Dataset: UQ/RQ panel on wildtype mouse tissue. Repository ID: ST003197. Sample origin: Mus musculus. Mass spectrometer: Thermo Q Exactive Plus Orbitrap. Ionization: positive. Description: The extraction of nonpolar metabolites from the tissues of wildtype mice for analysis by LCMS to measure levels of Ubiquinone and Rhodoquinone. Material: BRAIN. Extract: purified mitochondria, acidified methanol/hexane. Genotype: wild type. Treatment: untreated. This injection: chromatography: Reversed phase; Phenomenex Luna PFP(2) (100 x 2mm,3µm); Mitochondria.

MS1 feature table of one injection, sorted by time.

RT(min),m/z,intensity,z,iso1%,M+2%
2.65,803.573,3.4e4,-,-,-
2.65,733.596,1.4e5,-,-,-
2.65,821.621,4.5e4,-,-,-
2.65,924.735,3.8e4,-,-,-
2.66,828.556,9.5e4,-,-,-
2.66,619.499,8.7e4,1,29,-
2.66,903.569,4.9e4,-,-,-
2.66,764.610,4.4e4,-,-,-
2.66,923.728,4.2e4,-,-,-
2.66,824.631,4.5e4,-,-,-
2.66,748.616,3.8e4,-,-,-
2.67,912.560,6.4e4,-,-,-
2.68,740.526,5.0e4,-,-,-
2.68,912.576,6.2e4,-,-,-
2.69,623.506,3.5e4,-,-,-
2.70,854.580,3.4e4,-,-,-
2.71,928.601,9.9e4,-,-,-
2.71,862.509,3.2e4,-,-,-
2.71,844.529,3.5e4,-,-,-
2.72,880.510,3.9e4,-,-,-
2.72,822.524,3.4e4,-,-,-
2.73,903.593,5.2e4,-,-,-
2.73,733.598,1.2e5,-,-,-
2.73,772.582,8.1e4,-,-,-
2.75,852.490,3.6e4,-,-,-
2.76,733.608,1.1e5,-,-,-
2.76,828.541,4.2e4,-,-,-
2.76,764.524,4.1e4,1,65,-
2.76,933.532,3.6e4,-,-,-
2.77,822.530,3.5e4,-,-,-
2.77,863.553,3.4e4,1,76,-
2.77,740.531,3.9e4,-,-,-
2.78,764.504,4.6e4,-,-,-
2.78,878.549,3.3e4,-,-,-
2.81,733.599,1.1e5,-,-,-
2.83,862.519,3.6e4,-,-,-
2.83,931.516,3.7e4,-,-,-
2.84,833.245,3.9e4,-,-,-
2.84,760.225,7.0e4,-,-,-
2.85,844.537,3.2e4,-,-,-
2.86,733.596,1.1e5,-,-,-
2.86,844.530,3.5e4,-,-,-
2.88,822.522,3.5e4,-,-,-
2.88,833.598,5.5e4,-,-,-
2.88,818.593,3.4e4,-,-,-
2.88,930.621,3.1e4,-,-,-
2.88,748.618,3.6e4,-,-,-
2.89,733.595,1.1e5,-,-,-
2.89,830.553,5.3e4,-,-,-
2.89,671.531,3.5e4,-,-,-
2.89,857.594,7.3e4,-,-,-
2.90,922.723,5.4e4,-,-,-
2.90,854.578,3.4e4,-,-,-
2.92,822.528,3.9e4,1,54,-
2.93,606.552,4.1e4,-,-,-
2.93,912.579,5.7e4,-,-,-
2.93,635.545,3.5e4,-,-,-
2.96,830.531,3.3e4,-,-,-
2.97,759.222,7.6e4,-,-,-
2.99,764.505,4.9e4,-,-,-
3.07,844.531,3.4e4,-,-,-
3.12,913.590,3.3e4,-,-,-
3.13,764.525,5.1e4,-,-,-
3.13,801.549,3.7e4,-,-,-
3.14,802.554,4.0e4,-,-,-
3.20,733.598,8.7e4,-,-,-
3.20,802.558,3.6e4,-,-,-
3.20,930.621,3.2e4,-,-,-
3.21,880.512,5.0e4,-,-,-
3.21,764.505,4.7e4,-,-,-
3.23,822.525,3.3e4,-,-,-
3.30,886.548,7.2e4,-,-,-
3.30,880.488,6.0e4,-,-,-
3.30,863.553,3.6e4,-,-,-
3.33,907.600,5.6e4,-,-,-
3.38,844.528,3.5e4,-,-,-
3.39,931.512,3.3e4,-,-,-
3.41,764.527,4.0e4,1,67,-
3.41,631.556,3.6e4,-,-,-
3.42,861.515,4.2e4,-,-,-
3.43,861.521,4.2e4,-,-,-
3.46,891.442,3.3e4,-,-,-
3.52,860.514,1.1e5,-,-,-
3.52,907.604,5.8e4,-,-,-
3.54,798.554,8.5e4,-,-,-
3.56,765.539,3.4e4,-,-,-
3.60,742.587,6.9e4,1,48,-
3.60,862.531,3.8e4,-,-,-
3.61,764.544,7.1e4,-,-,-
3.61,724.535,5.0e4,-,-,-
3.62,737.585,4.0e4,-,-,-
3.62,893.456,3.4e4,-,-,-
3.63,907.636,5.3e4,-,-,-
3.63,892.456,3.5e4,-,-,-
3.64,881.495,6.4e4,-,-,-
3.64,606.551,4.4e4,-,-,-
3.65,875.491,6.3e4,-,-,-
3.65,891.445,3.6e4,-,-,-
3.66,844.537,3.4e4,-,-,-
3.67,880.490,7.0e4,-,-,-
3.69,874.489,1.2e5,-,-,-
3.69,907.605,5.0e4,-,-,-
3.69,861.516,4.6e4,-,-,-
3.73,907.520,3.6e4,-,-,-
3.74,890.463,5.7e4,-,-,-
3.75,928.609,6.1e4,-,-,-
3.77,877.564,6.5e4,-,-,-
3.77,850.500,3.5e4,-,-,-
3.79,841.563,7.8e4,-,-,-
3.80,722.560,9.1e4,1,43,-
3.80,682.564,4.3e4,1,52,-
3.80,836.282,3.6e4,-,-,-
3.81,700.574,9.4e4,1,45,-
3.82,764.523,5.2e4,-,-,-
3.82,836.214,3.8e4,-,-,-
3.82,863.546,3.3e4,-,-,-
3.83,876.561,1.2e5,-,-,-
3.83,600.510,4.5e4,-,-,-
3.84,625.519,1.4e5,-,-,-
3.84,737.484,4.9e4,-,-,-
3.85,928.588,7.2e4,-,-,-
3.86,902.570,1.1e5,1,57,-
3.86,900.553,5.8e4,1,65,-
3.86,623.505,5.2e4,-,-,-
3.86,929.612,3.8e4,-,-,-
3.88,912.576,5.5e4,-,-,-
3.88,773.595,3.7e4,-,-,-
3.88,601.515,3.2e4,-,-,-
3.89,624.507,3.6e4,-,-,-
3.89,654.550,3.4e4,-,-,-
3.90,761.216,4.7e4,1,52,-
3.90,801.558,4.4e4,-,-,-
3.91,724.527,8.1e4,1,50,-
3.91,864.641,6.3e4,1,61,-
3.91,874.511,5.5e4,-,-,-
3.92,801.693,1.4e5,-,-,-
3.92,858.732,1.2e5,-,-,-
3.92,885.748,8.8e4,-,-,-
3.92,844.525,8.7e4,1,50,-
3.92,626.523,6.6e4,-,-,-
3.92,742.573,6.1e4,1,67,-
3.92,734.783,5.4e4,-,-,-
3.92,829.709,5.4e4,1,74,-
3.92,896.706,5.2e4,-,-,-
3.92,726.542,4.6e4,-,-,-
3.92,872.548,4.3e4,-,-,-
3.92,676.540,4.0e4,-,-,-
3.93,882.610,1.1e5,-,-,-
3.93,948.735,7.3e4,1,59,-
3.93,914.759,6.5e4,1,72,-
3.93,675.559,6.1e4,-,-,-
3.93,749.618,5.5e4,-,-,-
3.93,740.530,4.4e4,-,-,-
3.94,819.584,1.1e5,-,-,-
3.94,872.719,1.1e5,-,-,-
3.94,734.842,8.7e4,-,-,-
3.94,912.742,8.6e4,1,60,-
3.94,887.732,7.1e4,-,-,-
3.94,775.605,7.0e4,-,-,-
3.94,712.494,5.9e4,-,-,-
3.94,866.658,5.2e4,-,-,-
3.94,940.767,3.9e4,-,-,-
3.95,976.777,1.5e5,1,59,42
3.95,950.760,1.4e5,-,-,-
3.95,924.746,1.3e5,1,61,-
3.95,899.742,1.0e5,-,-,-
3.95,760.293,1.0e5,1,60,-
3.95,864.661,8.5e4,-,-,-
3.95,734.298,8.3e4,-,-,-
3.95,760.215,7.8e4,-,-,-
3.95,802.674,7.7e4,-,-,-
3.95,882.597,7.6e4,1,59,-
3.95,890.649,6.1e4,-,-,-
3.95,761.876,5.6e4,-,-,-
3.95,832.246,5.1e4,-,-,-
3.96,884.745,1.5e5,-,-,-
3.96,824.631,7.6e4,-,-,-
3.96,700.563,5.4e4,-,-,-
3.97,886.735,1.0e5,-,-,-
3.97,749.531,5.1e4,-,-,-
3.97,848.631,4.9e4,-,-,-
3.97,825.618,3.7e4,-,-,-
3.98,836.203,5.7e4,-,-,-
3.98,621.488,5.2e4,-,-,-
3.98,836.262,3.9e4,-,-,-
3.99,951.768,8.3e4,-,-,-
3.99,886.568,3.6e4,-,-,-
4.00,764.618,9.3e4,-,-,-
4.00,873.714,6.1e4,-,-,-
4.00,818.712,5.8e4,-,-,-
4.00,826.607,3.2e4,-,-,-
4.01,822.617,1.1e5,-,-,-
4.01,717.566,8.7e4,-,-,-
4.02,858.733,1.3e5,1,69,-
4.02,890.658,6.8e4,-,-,-
4.02,689.541,4.4e4,-,-,-
4.02,893.667,3.5e4,-,-,-
4.04,791.554,1.0e5,-,-,-
4.04,605.547,6.1e4,-,-,-
4.05,671.501,1.2e5,-,-,-
4.05,742.558,4.1e4,-,-,-
4.05,823.614,4.0e4,-,-,-
4.06,824.625,6.1e4,-,-,-
4.07,805.598,9.1e4,-,-,-
4.07,636.470,4.1e4,-,-,-
4.08,790.637,1.3e5,-,-,-
4.08,863.632,3.4e4,-,-,-
4.09,678.479,1.5e5,1,41,-
4.09,722.503,1.3e5,-,-,-
4.09,616.465,8.2e4,-,-,-
4.09,623.445,6.1e4,-,-,-
4.09,607.468,3.4e4,-,-,-
4.10,600.469,1.1e5,-,-,-
4.10,723.518,7.7e4,-,-,-
4.10,677.503,7.4e4,-,-,-
4.10,660.488,6.2e4,-,-,-
4.10,602.444,4.6e4,-,-,-
4.10,611.178,3.6e4,-,-,-
4.11,642.519,1.3e5,-,-,-
4.11,658.502,9.7e4,-,-,-
4.11,610.617,8.4e4,-,-,-
4.11,693.525,7.7e4,-,-,-
4.11,645.486,6.9e4,1,40,-
4.11,689.516,5.2e4,-,-,-
4.11,647.508,4.9e4,-,-,-
4.11,630.465,3.5e4,-,-,-
4.11,623.957,3.4e4,-,-,-
4.12,694.528,5.5e4,-,-,-
4.12,601.940,3.7e4,-,-,-
4.13,665.464,8.8e4,-,-,-
4.13,878.501,7.7e4,-,-,-
4.13,615.469,6.7e4,-,-,-
4.13,692.520,4.1e4,-,-,-
4.13,778.215,3.6e4,-,-,-
4.14,818.600,1.4e5,1,54,-
4.14,688.517,1.2e5,-,-,-
4.14,906.544,1.0e5,-,-,-
4.14,614.480,9.8e4,-,-,-
4.14,700.556,9.0e4,-,-,-
4.14,635.478,8.5e4,1,48,-
4.14,964.725,5.8e4,1,51,38
4.14,643.525,5.7e4,-,-,-
4.15,686.534,1.1e5,1,52,-
4.15,920.696,7.3e4,1,51,-
4.15,868.653,5.2e4,-,-,-
4.15,698.526,5.2e4,-,-,-
4.15,846.624,5.1e4,1,52,-
4.15,877.679,4.0e4,-,-,-
4.15,696.524,3.7e4,-,-,-
4.15,861.660,3.4e4,-,-,-
4.16,876.662,7.0e4,-,-,-
4.16,615.462,6.7e4,-,-,-
4.16,709.490,6.2e4,-,-,-
4.16,665.007,6.2e4,-,-,-
4.16,948.726,4.8e4,-,-,-
4.16,682.505,4.7e4,-,-,-
4.16,637.466,4.3e4,-,-,-
4.17,722.517,1.1e5,-,-,-
4.17,803.590,3.9e4,-,-,-
4.17,668.527,3.8e4,-,-,-
4.17,919.701,3.6e4,-,-,-
4.17,611.637,3.2e4,-,-,-
4.18,631.362,9.2e4,-,-,-
4.18,752.063,6.8e4,-,-,-
4.18,844.620,6.5e4,-,-,-
4.18,804.611,6.5e4,-,-,-
4.18,723.049,6.2e4,-,-,-
4.18,694.029,6.1e4,-,-,-
4.18,867.653,5.8e4,-,-,-
4.18,714.542,5.5e4,-,-,-
4.18,670.508,4.9e4,-,-,-
4.18,619.962,4.8e4,1,33,-
4.18,649.490,4.5e4,-,-,-
4.18,839.129,4.5e4,1,43,-
4.18,676.424,4.2e4,-,-,-
4.18,611.621,3.4e4,-,-,-
4.19,606.471,6.9e4,2,63,-
4.19,781.086,5.5e4,-,-,-
4.19,697.518,3.7e4,-,-,-
4.20,736.044,8.5e4,-,-,-
4.20,707.025,8.0e4,1,29,-
4.20,742.567,5.6e4,-,-,-
4.20,649.497,4.6e4,-,-,-
4.20,699.527,3.3e4,-,-,-
4.21,802.615,1.1e5,-,-,-
4.21,678.003,8.2e4,1,25,-
4.21,681.484,7.6e4,-,-,-
4.21,619.455,7.3e4,-,-,-
4.21,743.560,3.9e4,-,-,-
4.21,739.493,3.2e4,-,-,-
4.22,856.517,1.4e5,1,58,-
4.22,700.547,9.7e4,-,-,-
4.22,833.601,7.7e4,-,-,-
4.22,635.492,7.6e4,2,62,-
4.22,823.102,7.0e4,1,33,-
4.22,643.517,6.0e4,-,-,-
4.22,968.680,4.0e4,1,79,-
4.22,839.537,3.7e4,-,-,-
4.22,795.459,3.3e4,-,-,-
4.23,648.483,1.2e5,2,57,-
4.23,603.967,1.1e5,2,60,-
4.23,925.664,5.9e4,-,-,-
4.23,626.502,5.1e4,-,-,-
4.23,967.656,4.0e4,-,-,-
4.23,868.142,3.4e4,-,-,-
4.23,669.520,3.2e4,-,-,-
4.24,764.564,1.3e5,2,55,-
4.24,770.598,7.8e4,-,-,-
4.24,693.539,7.4e4,-,-,-
4.24,758.568,7.2e4,1,74,-
4.24,659.494,7.0e4,-,-,-
4.24,904.701,6.1e4,-,-,-
4.24,698.535,6.1e4,-,-,-
4.24,924.638,5.8e4,-,-,-
4.24,689.530,5.3e4,-,-,-
4.24,703.545,4.7e4,-,-,-
4.24,956.736,4.6e4,-,-,-
4.24,932.674,4.5e4,-,-,-
4.24,845.603,4.3e4,-,-,-
4.24,878.661,3.6e4,-,-,-
4.25,642.509,1.3e5,-,-,-
4.25,832.596,1.3e5,-,-,-
4.25,674.509,1.3e5,1,56,-
4.25,612.509,9.9e4,1,49,-
4.25,654.563,5.8e4,-,-,-
4.25,687.527,5.2e4,-,-,-
4.25,884.684,4.8e4,-,-,-
4.25,617.470,3.8e4,-,-,-
4.25,683.527,3.7e4,-,-,-
4.25,705.499,3.5e4,-,-,-
4.25,865.663,3.1e4,-,-,-
4.26,721.568,1.2e5,-,-,-
4.26,652.554,7.0e4,-,-,-
4.26,894.677,4.4e4,-,-,-
4.26,923.623,4.2e4,-,-,-
4.26,666.562,3.9e4,-,-,-
4.26,889.655,3.3e4,-,-,-
4.27,868.670,7.9e4,-,-,-
4.27,794.087,7.0e4,-,-,-
4.27,881.137,4.7e4,-,-,-
4.27,885.707,4.1e4,-,-,-
4.28,640.554,6.8e4,-,-,-
4.28,727.434,6.4e4,-,-,-
4.28,867.662,5.9e4,-,-,-
4.29,816.636,8.2e4,-,-,-
4.29,644.601,7.5e4,-,-,-
4.29,852.122,4.3e4,-,-,-
4.29,875.660,4.2e4,-,-,-
4.29,954.701,3.4e4,-,-,-
4.30,862.624,1.4e5,1,83,-
4.30,880.630,1.1e5,-,-,-
4.30,851.627,8.6e4,-,-,-
4.30,771.597,5.9e4,-,-,-
4.30,990.683,5.4e4,-,-,-
4.30,946.698,5.3e4,-,-,-
4.30,622.546,5.2e4,-,-,-
4.30,992.745,4.8e4,-,-,-
4.30,859.118,3.7e4,2,169,-
4.30,906.696,3.6e4,-,-,-
4.30,981.723,3.4e4,-,-,-
4.30,837.105,3.4e4,1,65,-
4.30,600.580,3.3e4,-,-,-
4.30,897.165,3.2e4,-,-,-
4.31,644.499,1.4e5,1,45,-
4.31,801.680,1.3e5,-,-,-
4.31,869.724,1.1e5,-,-,-
4.31,896.679,8.9e4,1,58,-
4.31,631.518,8.8e4,-,-,-
4.31,844.701,8.7e4,1,45,-
4.31,658.515,8.7e4,1,61,-
4.31,817.472,8.6e4,1,29,-
4.31,701.545,7.5e4,-,-,-
4.31,652.562,7.4e4,-,-,-
4.31,654.574,7.2e4,1,57,-
4.31,868.683,7.2e4,-,-,-
4.31,630.497,6.6e4,-,-,-
4.31,776.557,6.6e4,-,-,-
4.31,668.590,6.6e4,-,-,-
4.31,689.519,6.5e4,-,-,-
4.31,909.676,6.4e4,-,-,-
4.31,789.647,6.4e4,-,-,-
4.31,624.555,6.4e4,-,-,-
4.31,918.691,6.4e4,-,-,-
4.31,873.635,6.4e4,-,-,-
4.31,803.568,5.8e4,-,-,-
4.31,912.716,5.4e4,1,67,67
4.31,842.654,5.4e4,-,-,-
4.31,917.700,5.2e4,-,-,-
4.31,752.631,5.1e4,-,-,-
4.31,908.678,5.0e4,-,-,-
4.31,643.371,5.0e4,-,-,-
4.31,680.583,4.8e4,-,-,-
4.31,898.749,4.8e4,-,-,-
4.31,715.560,4.8e4,-,-,-
4.31,939.690,4.8e4,-,-,-
4.31,994.741,4.4e4,-,-,-
4.31,625.568,4.2e4,-,-,-
4.31,927.743,4.2e4,-,-,-
4.31,921.727,4.2e4,-,-,-
4.31,651.559,4.1e4,-,-,-
